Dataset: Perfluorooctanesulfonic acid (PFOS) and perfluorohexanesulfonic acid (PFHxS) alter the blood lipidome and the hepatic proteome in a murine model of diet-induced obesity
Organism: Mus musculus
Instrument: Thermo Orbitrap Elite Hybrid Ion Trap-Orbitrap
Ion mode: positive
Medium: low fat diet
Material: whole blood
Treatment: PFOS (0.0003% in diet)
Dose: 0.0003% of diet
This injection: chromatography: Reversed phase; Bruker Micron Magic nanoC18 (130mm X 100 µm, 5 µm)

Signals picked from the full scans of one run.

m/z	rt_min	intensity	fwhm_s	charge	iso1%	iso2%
504.274	37.10	1.1e3	35	-	-	-
381.225	37.10	1.1e3	42	-	-	-
453.209	37.17	2.2e3	35	-	-	-
385.178	37.17	1.7e3	149	-	-	-
371.241	37.17	1.6e3	31	-	-	-
459.024	37.17	1.4e3	92	-	-	-
473.345	37.17	1.1e3	32	-	-	-
425.110	37.17	1.0e3	26	-	-	-
637.146	37.17	9.4e2	35	-	-	-
399.058	37.24	1.2e4	78	-	-	-
379.122	37.24	3.2e3	115	-	-	-
451.320	37.24	3.0e3	25	-	-	-
367.300	37.24	2.5e3	85	-	-	-
523.113	37.24	1.5e3	122	-	-	-
433.090	37.24	1.1e3	26	-	-	-
423.149	37.24	1.1e3	59	-	-	-
466.128	37.24	9.0e2	37	-	-	-
566.069	37.31	2.8e3	75	1	46	-
371.277	37.31	1.9e3	39	-	-	-
385.293	37.31	1.8e3	163	-	-	-
781.553	37.31	1.7e3	184	-	-	-
578.521	37.31	1.3e3	144	-	-	-
581.083	37.31	1.1e3	30	-	-	-
486.362	37.31	1.1e3	37	-	-	-
365.106	37.31	1.1e3	44	-	-	-
415.303	37.31	1.0e3	27	-	-	-
389.251	37.36	5.4e3	14	-	-	-
407.147	37.36	2.6e3	14	-	-	-
363.289	37.36	1.4e3	62	-	-	-
369.261	37.36	1.3e3	26	-	-	-
399.039	37.36	1.2e3	38	-	-	-
372.311	37.41	8.5e3	38	1	23	-
374.326	37.41	1.7e3	30	-	-	-
360.066	37.41	1.6e3	25	-	-	-
766.536	37.41	1.4e3	143	-	-	-
476.181	37.41	1.4e3	13	-	-	-
634.451	37.41	1.4e3	27	-	-	-
395.117	37.41	1.3e3	60	-	-	-
520.206	37.41	1.3e3	26	-	-	-
813.617	37.41	1.0e3	25	-	-	-
